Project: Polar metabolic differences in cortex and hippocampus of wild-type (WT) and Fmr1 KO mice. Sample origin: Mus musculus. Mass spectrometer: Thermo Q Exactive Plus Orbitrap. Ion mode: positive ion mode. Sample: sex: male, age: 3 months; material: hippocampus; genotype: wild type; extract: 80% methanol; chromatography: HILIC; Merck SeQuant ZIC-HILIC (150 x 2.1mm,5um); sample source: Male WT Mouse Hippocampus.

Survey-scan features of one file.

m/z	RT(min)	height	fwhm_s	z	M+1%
284.197	10.95	1.6e5	56	-	-
324.217	10.95	8.6e4	15	-	-
101.060	10.95	7.6e4	19	-	-
245.077	10.97	5.8e5	19	-	-
298.187	10.97	3.8e5	22	-	-
416.373	10.97	3.2e5	110	-	-
259.021	10.97	1.8e5	19	-	-
266.966	10.97	1.8e5	29	-	-
741.200	10.97	9.5e4	10	-	-
164.128	10.97	7.5e4	15	-	-
172.170	10.97	6.2e4	15	-	-
249.072	11.00	5.5e5	17	-	-
466.014	11.00	3.1e5	20	-	-
736.039	11.00	1.1e5	12	-	-
176.961	11.00	7.8e4	32	-	-
118.065	11.02	8.6e4	62	-	-
280.162	11.02	6.2e4	7	-	-
152.057	11.05	5.5e5	22	-	-
127.039	11.05	2.3e5	19	-	-
936.219	11.05	1.5e5	7	-	-
172.116	11.05	9.0e4	25	-	-
207.005	11.05	6.7e4	13	-	-
931.054	11.07	1.3e5	32	-	-
800.619	11.10	2.1e5	14	-	-
936.331	11.10	1.9e5	16	-	-
225.016	11.10	1.6e5	20	-	-
936.389	11.10	1.6e5	13	-	-
991.292	11.10	1.3e5	17	-	-
885.736	11.10	1.3e5	10	-	-
932.554	11.12	1.9e5	28	-	-
887.054	11.12	1.5e5	28	-	-
930.662	11.12	1.5e5	19	-	-
986.759	11.12	1.5e5	22	-	-
989.290	11.12	1.2e5	17	-	-
991.349	11.12	9.6e4	26	-	-
386.061	11.12	7.5e4	9	-	-
89.060	11.12	6.8e4	33	-	-
929.663	11.14	1.2e5	15	-	-
932.663	11.17	3.6e5	19	-	-
933.387	11.17	3.1e5	16	-	-
990.054	11.17	2.9e5	22	-	-
985.877	11.17	2.8e5	13	1	40
800.476	11.17	2.0e5	16	-	-
935.994	11.17	1.7e5	25	-	-
989.641	11.17	1.5e5	20	-	-
985.347	11.17	1.4e5	17	-	-
986.703	11.17	1.0e5	12	-	-
388.342	11.17	9.1e4	68	-	-
840.499	11.19	4.6e5	20	-	-
987.526	11.19	4.4e5	23	-	-
840.750	11.19	3.6e5	20	-	-
885.052	11.19	3.4e5	10	-	-
256.030	11.19	2.2e5	17	-	-
840.700	11.19	1.9e5	22	-	-
931.886	11.19	1.5e5	13	-	-
935.717	11.19	1.5e5	12	3	146
764.228	11.19	1.4e5	10	-	-
210.061	11.19	1.0e5	14	-	-
986.290	11.19	9.6e4	15	-	-
840.549	11.22	5.3e5	22	-	-
934.164	11.22	5.2e5	22	-	-
840.449	11.22	4.9e5	26	-	-
989.114	11.22	4.3e5	25	-	-
932.831	11.22	4.2e5	22	-	-
884.999	11.22	3.9e5	19	-	-
987.760	11.22	3.3e5	23	-	-
840.299	11.22	3.1e5	13	-	-
883.787	11.22	3.1e5	9	-	-
932.942	11.22	3.0e5	23	2	128
884.367	11.22	2.6e5	12	-	-
883.576	11.22	2.6e5	17	-	-
990.877	11.22	2.5e5	22	-	-
933.108	11.22	2.0e5	20	3	189
985.231	11.22	1.9e5	13	-	-
934.331	11.22	1.9e5	19	2	134
627.201	11.22	1.5e5	19	-	-
985.057	11.22	1.5e5	9	-	-
930.718	11.22	1.5e5	13	-	-
931.607	11.22	1.3e5	10	3	106
987.172	11.22	1.2e5	12	-	-
109.862	11.22	1.2e5	22	-	-
109.856	11.22	1.2e5	23	-	-
989.648	11.22	1.1e5	12	-	-
886.839	11.22	1.1e5	30	-	-
993.404	11.22	9.9e4	9	-	-
103.734	11.22	9.5e4	17	-	-
840.399	11.24	7.4e5	10	-	-
884.472	11.24	5.8e5	33	-	-
932.720	11.24	4.1e5	16	-	-
840.650	11.24	3.8e5	9	-	-
932.775	11.24	3.6e5	20	-	-
987.407	11.24	2.9e5	17	-	-
989.172	11.24	2.9e5	14	-	-
990.935	11.24	2.8e5	7	-	-
883.840	11.24	2.5e5	25	-	-
935.884	11.24	2.3e5	13	3	98
934.884	11.24	2.2e5	17	-	-
933.164	11.24	2.0e5	25	-	-
886.629	11.24	2.0e5	13	-	-
884.314	11.24	1.9e5	17	-	-
990.700	11.24	1.6e5	16	-	-
931.663	11.24	1.3e5	17	-	-
935.604	11.24	1.2e5	10	3	195
882.209	11.24	1.2e5	10	-	-
109.836	11.24	1.1e5	23	-	-
109.842	11.24	1.1e5	22	-	-
103.740	11.24	1.1e5	20	-	-
987.115	11.24	1.1e5	12	-	-
144.138	11.24	9.3e4	26	-	-
109.829	11.24	9.1e4	22	-	-
109.869	11.24	9.1e4	19	-	-
103.771	11.24	8.9e4	16	-	-
319.197	11.24	7.9e4	14	-	-
103.777	11.24	7.1e4	12	-	-
428.036	11.24	6.6e4	12	-	-
934.109	11.26	7.2e5	28	-	-
884.894	11.26	6.6e5	23	-	-
988.290	11.26	5.9e5	20	-	-
840.599	11.26	3.9e5	20	-	-
883.734	11.26	3.1e5	22	-	-
988.231	11.26	2.7e5	13	1	73
985.936	11.26	2.5e5	17	-	-
434.985	11.26	2.4e5	17	-	-
934.997	11.26	2.4e5	25	-	-
883.892	11.26	2.3e5	4	-	-
986.055	11.26	2.2e5	17	-	-
985.172	11.26	2.2e5	10	-	-
800.523	11.26	2.1e5	17	-	-
353.003	11.26	2.0e5	23	-	-
886.733	11.26	1.9e5	23	-	-
886.679	11.26	1.8e5	22	-	-
985.760	11.26	1.8e5	25	-	-
840.850	11.26	1.5e5	12	-	-
103.759	11.26	1.4e5	20	-	-
883.470	11.26	1.4e5	10	-	-
882.366	11.26	1.4e5	20	-	-
930.823	11.26	1.3e5	9	-	-
883.525	11.26	1.3e5	12	-	-
800.333	11.26	1.2e5	10	3	174
107.049	11.26	1.1e5	81	-	-
103.746	11.26	1.1e5	22	-	-
985.525	11.26	9.6e4	12	-	-
984.703	11.26	9.2e4	10	-	-
109.875	11.26	7.4e4	13	-	-
190.157	11.26	6.1e4	7	-	-
884.419	11.29	5.7e5	12	-	-
840.349	11.29	3.8e5	12	-	-
987.467	11.29	3.7e5	17	-	-
932.608	11.29	3.4e5	13	-	-
987.643	11.29	3.3e5	19	-	-
987.820	11.29	2.8e5	20	-	-
885.104	11.29	2.5e5	22	-	-
988.115	11.29	2.4e5	9	-	-
883.629	11.29	2.3e5	19	-	-
883.682	11.29	2.3e5	22	-	-
931.275	11.29	2.2e5	17	-	-
931.217	11.29	2.2e5	16	1	65
935.164	11.29	2.1e5	22	-	-
987.348	11.29	1.9e5	22	-	-
97.992	11.29	1.9e5	29	-	-
985.287	11.29	1.7e5	17	-	-
989.702	11.29	1.6e5	26	-	-
800.762	11.29	1.6e5	17	-	-
886.574	11.29	1.5e5	19	-	-
885.682	11.29	1.4e5	14	-	-
928.720	11.29	1.4e5	14	-	-
934.388	11.29	1.4e5	12	3	85
103.753	11.29	1.3e5	23	-	-
991.470	11.29	1.1e5	16	-	-
150.027	11.29	8.7e4	33	-	-
984.760	11.29	8.3e4	15	-	-
989.055	11.31	6.1e5	23	-	-
987.584	11.31	4.9e5	14	-	-
932.886	11.31	3.9e5	20	-	-
987.879	11.31	3.4e5	19	-	-
936.107	11.31	3.0e5	7	-	-
989.877	11.31	2.9e5	20	-	-
989.819	11.31	2.7e5	19	-	-
933.053	11.31	2.6e5	22	-	-
987.936	11.31	2.4e5	23	-	-
84.081	11.31	2.2e5	25	-	-
640.045	11.31	2.0e5	20	-	-
986.115	11.31	1.7e5	17	-	-
109.849	11.31	1.2e5	25	-	-
839.551	11.31	1.2e5	12	-	-
984.935	11.31	1.1e5	20	-	-
103.765	11.31	1.1e5	26	-	-
800.380	11.31	1.0e5	13	-	-
252.073	11.31	9.5e4	17	-	-
934.275	11.34	2.8e5	25	2	75
990.113	11.34	2.1e5	20	1	90
988.173	11.34	2.0e5	22	-	-
233.149	11.34	1.4e5	19	-	-
885.787	11.34	1.4e5	9	-	-
885.997	11.34	1.1e5	14	-	-
884.946	11.36	4.5e5	15	-	-
606.084	11.36	4.5e5	17	1	18
130.086	11.36	3.6e5	22	-	-
932.997	11.36	3.2e5	20	-	-
989.937	11.36	2.7e5	9	-	-
